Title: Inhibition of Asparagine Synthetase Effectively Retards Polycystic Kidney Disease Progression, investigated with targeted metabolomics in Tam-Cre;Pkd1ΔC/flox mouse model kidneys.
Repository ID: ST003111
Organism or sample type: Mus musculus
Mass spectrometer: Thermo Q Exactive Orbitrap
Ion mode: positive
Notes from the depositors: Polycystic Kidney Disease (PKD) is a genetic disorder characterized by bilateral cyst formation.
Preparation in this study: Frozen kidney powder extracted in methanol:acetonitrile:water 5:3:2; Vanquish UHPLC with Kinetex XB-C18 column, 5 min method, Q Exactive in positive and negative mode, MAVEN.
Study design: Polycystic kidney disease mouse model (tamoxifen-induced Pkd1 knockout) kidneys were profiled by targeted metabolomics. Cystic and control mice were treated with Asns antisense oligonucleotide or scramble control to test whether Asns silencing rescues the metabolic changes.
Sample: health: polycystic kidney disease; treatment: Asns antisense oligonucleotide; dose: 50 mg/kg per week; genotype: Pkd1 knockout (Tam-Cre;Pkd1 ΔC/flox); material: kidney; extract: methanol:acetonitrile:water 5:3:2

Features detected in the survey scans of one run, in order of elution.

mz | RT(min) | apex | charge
168.444 | 0.58 | 7.9e4 | -
93.602 | 0.58 | 7.1e4 | -
408.690 | 0.59 | 3.9e5 | 2
139.098 | 0.59 | 1.9e5 | -
170.445 | 0.59 | 1.4e5 | -
272.942 | 0.59 | 1.3e5 | -
116.087 | 0.59 | 9.1e4 | -
128.418 | 0.59 | 8.1e4 | -
97.055 | 0.59 | 6.8e4 | -
102.115 | 0.59 | 6.6e4 | -
309.932 | 0.59 | 5.8e4 | -
85.089 | 0.59 | 5.6e4 | -
112.087 | 0.59 | 1.1e6 | 1
94.546 | 0.59 | 1.0e6 | -
149.597 | 0.59 | 9.8e5 | -
100.025 | 0.59 | 3.7e5 | -
129.139 | 0.59 | 3.1e5 | -
65.073 | 0.59 | 2.3e5 | -
126.595 | 0.59 | 2.2e5 | -
112.112 | 0.59 | 2.1e5 | -
150.099 | 0.59 | 1.5e5 | -
138.108 | 0.59 | 1.4e5 | -
228.614 | 0.59 | 1.4e5 | -
170.041 | 0.59 | 1.4e5 | -
242.647 | 0.59 | 1.3e5 | -
142.590 | 0.59 | 8.7e4 | -
156.593 | 0.59 | 7.8e4 | -
110.542 | 0.59 | 7.3e4 | -
242.623 | 0.59 | 7.2e4 | -
103.543 | 0.59 | 6.3e4 | -
102.022 | 0.59 | 5.6e4 | -
613.293 | 0.59 | 5.5e4 | -
96.553 | 0.60 | 1.2e6 | -
74.531 | 0.60 | 1.1e6 | -
74.032 | 0.60 | 9.2e5 | -
74.033 | 0.60 | 3.5e5 | -
70.013 | 0.60 | 3.3e5 | -
84.038 | 0.60 | 2.8e5 | -
92.040 | 0.60 | 2.4e5 | -
109.579 | 0.60 | 2.0e5 | -
204.585 | 0.60 | 1.9e5 | -
103.552 | 0.60 | 1.7e5 | -
124.041 | 0.60 | 1.6e5 | -
103.053 | 0.60 | 1.5e5 | -
173.626 | 0.60 | 1.4e5 | -
251.160 | 0.60 | 1.4e5 | -
244.947 | 0.60 | 1.3e5 | -
129.594 | 0.60 | 1.2e5 | -
189.115 | 0.60 | 1.1e5 | -
97.053 | 0.60 | 1.1e5 | -
280.118 | 0.60 | 9.5e4 | -
214.106 | 0.60 | 9.0e4 | -
248.160 | 0.60 | 8.9e4 | -
308.218 | 0.60 | 8.8e4 | -
234.181 | 0.60 | 8.7e4 | -
109.076 | 0.60 | 8.7e4 | -
103.055 | 0.60 | 8.7e4 | -
103.050 | 0.60 | 7.0e4 | -
92.043 | 0.60 | 6.3e4 | -
243.613 | 0.60 | 6.3e4 | -
204.087 | 0.60 | 5.7e4 | -
95.044 | 0.60 | 1.4e6 | -
102.553 | 0.60 | 1.3e6 | -
123.040 | 0.60 | 1.3e6 | 1
114.061 | 0.60 | 1.2e6 | -
314.104 | 0.60 | 1.1e6 | 2
81.521 | 0.60 | 9.9e5 | -
152.036 | 0.60 | 8.8e5 | 1
298.097 | 0.60 | 6.5e5 | 1
325.089 | 0.60 | 6.0e5 | 2
91.543 | 0.60 | 5.5e5 | -
242.000 | 0.60 | 5.4e5 | 1
79.018 | 0.60 | 4.4e5 | -
265.016 | 0.60 | 3.7e5 | 1
89.545 | 0.60 | 3.4e5 | -
198.087 | 0.60 | 3.3e5 | -
325.161 | 0.60 | 3.3e5 | -
243.604 | 0.60 | 3.3e5 | -
72.028 | 0.60 | 3.2e5 | -
82.014 | 0.60 | 3.2e5 | -
163.084 | 0.60 | 3.2e5 | -
141.051 | 0.60 | 3.1e5 | -
129.020 | 0.60 | 3.1e5 | -
169.046 | 0.60 | 3.0e5 | -
158.003 | 0.60 | 2.4e5 | -
163.108 | 0.60 | 2.2e5 | -
71.529 | 0.60 | 2.2e5 | -
192.124 | 0.60 | 2.1e5 | 2
232.140 | 0.60 | 2.1e5 | -
207.105 | 0.60 | 1.8e5 | -
399.145 | 0.60 | 1.8e5 | -
342.139 | 0.60 | 1.8e5 | -
97.552 | 0.60 | 1.7e5 | -
116.574 | 0.60 | 1.4e5 | -
74.060 | 0.60 | 1.3e5 | -
85.045 | 0.60 | 1.2e5 | -
218.150 | 0.60 | 1.2e5 | -
88.023 | 0.60 | 1.2e5 | -
204.134 | 0.60 | 1.2e5 | -
129.576 | 0.60 | 1.2e5 | -
188.613 | 0.60 | 1.1e5 | -
95.546 | 0.60 | 9.9e4 | -
258.619 | 0.60 | 9.4e4 | -
71.531 | 0.60 | 9.3e4 | -
121.570 | 0.60 | 8.8e4 | -
122.587 | 0.60 | 7.3e4 | -
231.158 | 0.60 | 7.2e4 | -
103.561 | 0.60 | 6.9e4 | -
258.145 | 0.60 | 6.7e4 | -
288.155 | 0.60 | 6.0e4 | -
103.548 | 0.60 | 5.7e4 | -
133.097 | 0.61 | 1.5e6 | -
121.069 | 0.61 | 1.0e6 | -
84.081 | 0.61 | 8.2e5 | -
123.594 | 0.61 | 7.2e5 | -
125.986 | 0.61 | 7.0e5 | -
203.223 | 0.61 | 7.0e5 | -
212.103 | 0.61 | 5.5e5 | -
146.081 | 0.61 | 4.6e5 | -
206.097 | 0.61 | 4.4e5 | -
116.071 | 0.61 | 4.4e5 | -
202.629 | 0.61 | 3.8e5 | 2
241.130 | 0.61 | 3.0e5 | -
110.071 | 0.61 | 2.8e5 | -
167.013 | 0.61 | 2.6e5 | -
72.081 | 0.61 | 1.7e5 | -
115.087 | 0.61 | 1.7e5 | -
229.155 | 0.61 | 1.7e5 | -
143.997 | 0.61 | 1.7e5 | -
168.051 | 0.61 | 1.5e5 | -
129.102 | 0.61 | 1.5e5 | -
429.198 | 0.61 | 1.4e5 | -
89.108 | 0.61 | 1.4e5 | -
124.096 | 0.61 | 1.3e5 | -
255.939 | 0.61 | 1.3e5 | -
114.562 | 0.61 | 1.1e5 | -
174.118 | 0.61 | 1.1e5 | -
200.076 | 0.61 | 1.1e5 | -
149.953 | 0.61 | 9.9e4 | -
295.150 | 0.61 | 8.6e4 | -
148.110 | 0.61 | 8.5e4 | -
118.035 | 0.61 | 7.8e4 | -
213.098 | 0.61 | 7.4e4 | -
82.039 | 0.61 | 6.4e4 | -
215.088 | 0.61 | 4.6e5 | -
170.092 | 0.61 | 4.4e5 | -
161.128 | 0.61 | 2.6e5 | -
627.201 | 0.61 | 2.1e5 | -
176.116 | 0.61 | 1.3e5 | -
245.186 | 0.61 | 6.5e4 | -
169.095 | 0.62 | 1.4e6 | -
272.944 | 0.62 | 1.1e6 | -
204.957 | 0.62 | 7.6e5 | -
340.932 | 0.62 | 5.0e5 | -
288.918 | 0.62 | 3.8e5 | -
158.165 | 0.62 | 3.3e5 | -
331.148 | 0.62 | 2.0e5 | -
220.935 | 0.62 | 1.4e5 | -
353.130 | 0.62 | 1.0e5 | -
140.068 | 0.62 | 7.9e4 | -
320.869 | 0.62 | 7.7e4 | -
188.176 | 0.62 | 1.5e6 | 1
327.052 | 0.62 | 8.8e5 | 1
178.059 | 0.62 | 7.2e5 | -
463.026 | 0.62 | 4.5e5 | -
408.919 | 0.62 | 4.4e5 | -
298.187 | 0.62 | 3.9e5 | -
599.001 | 0.62 | 3.2e5 | -
476.907 | 0.62 | 3.0e5 | -
356.905 | 0.62 | 2.7e5 | -
246.181 | 0.62 | 2.7e5 | -
424.893 | 0.62 | 2.5e5 | -
544.894 | 0.62 | 2.4e5 | -
560.869 | 0.62 | 2.1e5 | -
492.881 | 0.62 | 2.1e5 | -
612.882 | 0.62 | 2.0e5 | -
628.856 | 0.62 | 1.7e5 | -
440.868 | 0.62 | 1.6e5 | -
696.843 | 0.62 | 1.5e5 | -
320.218 | 0.62 | 1.3e5 | -
576.843 | 0.62 | 1.3e5 | -
304.894 | 0.62 | 1.2e5 | -
179.090 | 0.62 | 1.1e5 | -
644.831 | 0.62 | 1.1e5 | -
252.126 | 0.62 | 7.2e4 | -
207.051 | 0.62 | 7.7e5 | -
200.041 | 0.62 | 6.4e5 | -
343.025 | 0.62 | 4.8e5 | -
531.014 | 0.62 | 4.0e5 | -
684.844 | 0.62 | 3.8e5 | -
479.000 | 0.62 | 3.1e5 | -
216.015 | 0.62 | 2.6e5 | -
411.013 | 0.62 | 2.6e5 | -
546.988 | 0.62 | 2.6e5 | -
336.015 | 0.62 | 2.4e5 | -
676.857 | 0.62 | 2.2e5 | -
820.819 | 0.62 | 2.1e5 | -
268.028 | 0.62 | 1.7e5 | -
682.963 | 0.62 | 1.7e5 | -
608.870 | 0.62 | 1.6e5 | -
155.079 | 0.62 | 1.5e5 | -
351.989 | 0.62 | 1.5e5 | -
888.805 | 0.62 | 1.4e5 | -
727.326 | 0.62 | 1.2e5 | 2
508.856 | 0.62 | 1.1e5 | -
245.048 | 0.62 | 1.1e5 | -
555.952 | 0.62 | 9.2e4 | -
193.035 | 0.62 | 8.9e4 | -
122.058 | 0.62 | 8.3e4 | -
381.023 | 0.62 | 7.8e4 | -
329.010 | 0.62 | 7.3e4 | -
634.876 | 0.63 | 1.5e6 | 1
702.864 | 0.63 | 1.2e6 | 1
219.083 | 0.63 | 6.9e5 | -
770.851 | 0.63 | 6.8e5 | -
726.825 | 0.63 | 5.2e5 | 1
922.800 | 0.63 | 5.0e5 | 1
838.838 | 0.63 | 4.8e5 | -
760.818 | 0.63 | 4.4e5 | 1
768.805 | 0.63 | 4.4e5 | 1
794.812 | 0.63 | 4.2e5 | -
828.806 | 0.63 | 4.0e5 | 1
281.107 | 0.63 | 3.7e5 | -
752.831 | 0.63 | 3.5e5 | -
836.792 | 0.63 | 3.3e5 | -
177.061 | 0.63 | 3.1e5 | -
133.060 | 0.63 | 3.1e5 | -
906.826 | 0.63 | 2.8e5 | -
205.155 | 0.63 | 2.7e5 | -
896.793 | 0.63 | 2.4e5 | -
287.070 | 0.63 | 2.4e5 | -
614.975 | 0.63 | 2.4e5 | -
616.856 | 0.63 | 2.2e5 | -
710.851 | 0.63 | 2.0e5 | -
642.863 | 0.63 | 1.9e5 | -
491.032 | 0.63 | 1.9e5 | -
693.333 | 0.63 | 1.7e5 | 2
365.194 | 0.63 | 1.7e5 | -
275.208 | 0.63 | 1.6e5 | -
744.844 | 0.63 | 1.4e5 | -
471.990 | 0.63 | 1.3e5 | -
766.924 | 0.63 | 1.2e5 | -
708.887 | 0.63 | 1.2e5 | -
630.949 | 0.63 | 1.2e5 | -
539.978 | 0.63 | 1.1e5 | -
494.974 | 0.63 | 1.1e5 | -
135.003 | 0.63 | 1.1e5 | -
284.002 | 0.63 | 1.1e5 | -
194.033 | 0.63 | 9.2e4 | -
795.314 | 0.63 | 8.8e4 | -
218.186 | 0.63 | 8.6e4 | -
223.025 | 0.63 | 8.4e4 | -
211.142 | 0.63 | 8.2e4 | -
209.078 | 0.63 | 6.9e4 | -
478.836 | 0.63 | 1.5e6 | -
802.799 | 0.63 | 1.4e6 | 1
786.825 | 0.63 | 1.3e6 | 1
682.798 | 0.63 | 1.3e6 | 1
546.823 | 0.63 | 1.2e6 | -
750.785 | 0.63 | 1.2e6 | 1
870.786 | 0.63 | 9.8e5 | 1
614.811 | 0.63 | 9.8e5 | -
818.773 | 0.63 | 9.1e5 | 1
441.188 | 0.63 | 8.8e5 | 1
854.813 | 0.63 | 8.4e5 | 1
197.101 | 0.63 | 7.5e5 | -
124.923 | 0.63 | 7.4e5 | -
886.760 | 0.63 | 7.2e5 | 1
938.774 | 0.63 | 6.2e5 | -
692.831 | 0.63 | 6.2e5 | 1
700.818 | 0.63 | 5.9e5 | 1
742.798 | 0.63 | 5.6e5 | 1
708.805 | 0.63 | 5.4e5 | 1
776.792 | 0.63 | 5.3e5 | 1
766.760 | 0.63 | 4.4e5 | -
658.837 | 0.63 | 4.2e5 | -
954.748 | 0.63 | 4.1e5 | 1
235.057 | 0.63 | 4.1e5 | -
810.786 | 0.63 | 4.0e5 | 1
674.811 | 0.63 | 3.9e5 | 1
878.773 | 0.63 | 3.6e5 | 1
784.779 | 0.63 | 3.6e5 | 1
844.779 | 0.63 | 3.4e5 | -
632.830 | 0.63 | 3.3e5 | 1
640.817 | 0.63 | 3.1e5 | 1
716.792 | 0.63 | 3.1e5 | 1
213.075 | 0.63 | 3.0e5 | -
862.799 | 0.63 | 2.7e5 | -
758.772 | 0.63 | 2.5e5 | -
412.846 | 0.63 | 2.5e5 | -
852.766 | 0.63 | 2.5e5 | -
355.058 | 0.63 | 2.4e5 | -
371.032 | 0.63 | 2.2e5 | -
548.821 | 0.63 | 2.0e5 | -
176.936 | 0.63 | 2.0e5 | -
309.125 | 0.63 | 2.0e5 | -
912.767 | 0.63 | 2.0e5 | -
904.780 | 0.63 | 2.0e5 | -
724.779 | 0.63 | 1.9e5 | -
970.722 | 0.63 | 1.9e5 | -
920.754 | 0.63 | 1.8e5 | -
946.761 | 0.63 | 1.8e5 | -
574.994 | 0.63 | 1.7e5 | -
423.045 | 0.63 | 1.7e5 | -
860.754 | 0.63 | 1.6e5 | 1
769.307 | 0.63 | 1.6e5 | 2
559.020 | 0.63 | 1.6e5 | -
313.036 | 0.63 | 1.6e5 | -
108.949 | 0.63 | 1.5e5 | -
701.320 | 0.63 | 1.4e5 | -
344.859 | 0.63 | 1.4e5 | -
964.782 | 0.63 | 1.3e5 | -
837.295 | 0.63 | 1.3e5 | -
768.758 | 0.63 | 1.3e5 | -
507.006 | 0.63 | 1.3e5 | -
690.785 | 0.63 | 1.3e5 | -
303.044 | 0.63 | 1.2e5 | -
698.937 | 0.63 | 1.2e5 | -
928.741 | 0.63 | 1.2e5 | -
122.071 | 0.63 | 1.2e5 | -
357.250 | 0.63 | 1.2e5 | -
642.982 | 0.63 | 1.2e5 | -
667.326 | 0.63 | 1.1e5 | -
257.197 | 0.63 | 1.1e5 | -
659.339 | 0.63 | 1.1e5 | -
72.317 | 0.63 | 1.1e5 | -
66.538 | 0.63 | 1.1e5 | -
193.131 | 0.63 | 1.1e5 | -
439.019 | 0.63 | 1.0e5 | -
562.962 | 0.63 | 9.8e4 | -
716.874 | 0.63 | 9.6e4 | -
829.307 | 0.63 | 9.1e4 | 2
625.843 | 0.63 | 8.4e4 | -
419.977 | 0.63 | 7.4e4 | -
286.952 | 0.63 | 7.3e4 | -
410.848 | 0.64 | 1.2e6 | -
342.861 | 0.64 | 7.4e5 | -
698.772 | 0.64 | 5.0e5 | -
151.626 | 0.64 | 4.6e5 | -
834.747 | 0.64 | 4.3e5 | -
494.810 | 0.64 | 3.9e5 | -
276.871 | 0.64 | 3.8e5 | -
84.911 | 0.64 | 3.6e5 | -
630.785 | 0.64 | 3.6e5 | -
902.734 | 0.64 | 3.4e5 | -
562.797 | 0.64 | 3.4e5 | -
480.833 | 0.64 | 3.3e5 | -
192.910 | 0.64 | 2.9e5 | -
206.886 | 0.64 | 2.8e5 | -
792.766 | 0.64 | 2.8e5 | -
616.808 | 0.64 | 2.2e5 | -
426.822 | 0.64 | 2.2e5 | -
648.804 | 0.64 | 2.0e5 | -
290.847 | 0.64 | 1.8e5 | -
266.160 | 0.64 | 1.1e5 | -
83.022 | 0.64 | 8.7e4 | -
150.113 | 0.64 | 7.9e5 | -
106.086 | 0.64 | 6.8e5 | -
247.165 | 0.64 | 4.4e5 | -
122.081 | 0.64 | 3.2e5 | -
345.078 | 0.64 | 1.4e5 | -
185.960 | 0.65 | 1.1e6 | -
185.990 | 0.65 | 1.1e6 | -
179.982 | 0.65 | 5.5e5 | -
219.026 | 0.65 | 4.5e5 | -
219.134 | 0.65 | 3.3e5 | -
254.019 | 0.65 | 9.8e5 | -
185.032 | 0.65 | 8.5e5 | -
443.063 | 0.65 | 7.4e5 | -
421.111 | 0.65 | 7.3e5 | -
289.023 | 0.65 | 6.1e5 | -
155.043 | 0.65 | 3.8e5 | -
389.132 | 0.65 | 2.9e5 | -
205.118 | 0.65 | 2.3e5 | -
225.123 | 0.65 | 2.0e5 | -
133.061 | 0.66 | 1.5e6 | -
331.070 | 0.66 | 1.0e6 | -
221.018 | 0.66 | 6.7e5 | -
229.129 | 0.66 | 5.7e5 | -
489.115 | 0.66 | 5.5e5 | 1
198.053 | 0.66 | 5.1e5 | -
482.198 | 0.66 | 4.6e5 | -
420.015 | 0.66 | 3.9e5 | -
201.054 | 0.66 | 3.8e5 | -
160.097 | 0.66 | 3.3e5 | -
473.166 | 0.66 | 3.1e5 | -
310.057 | 0.66 | 3.1e5 | -
488.075 | 0.66 | 2.5e5 | -
532.117 | 0.66 | 2.1e5 | -
103.039 | 0.66 | 2.0e5 | -
688.277 | 0.66 | 2.0e5 | -
425.045 | 0.66 | 1.8e5 | -
213.026 | 0.66 | 1.4e5 | -
633.154 | 0.66 | 1.3e6 | -
523.048 | 0.66 | 1.1e6 | -
159.076 | 0.66 | 1.1e6 | -
214.051 | 0.66 | 1.1e6 | -
333.179 | 0.66 | 9.0e5 | -
273.075 | 0.66 | 8.7e5 | -
132.066 | 0.66 | 7.3e5 | -
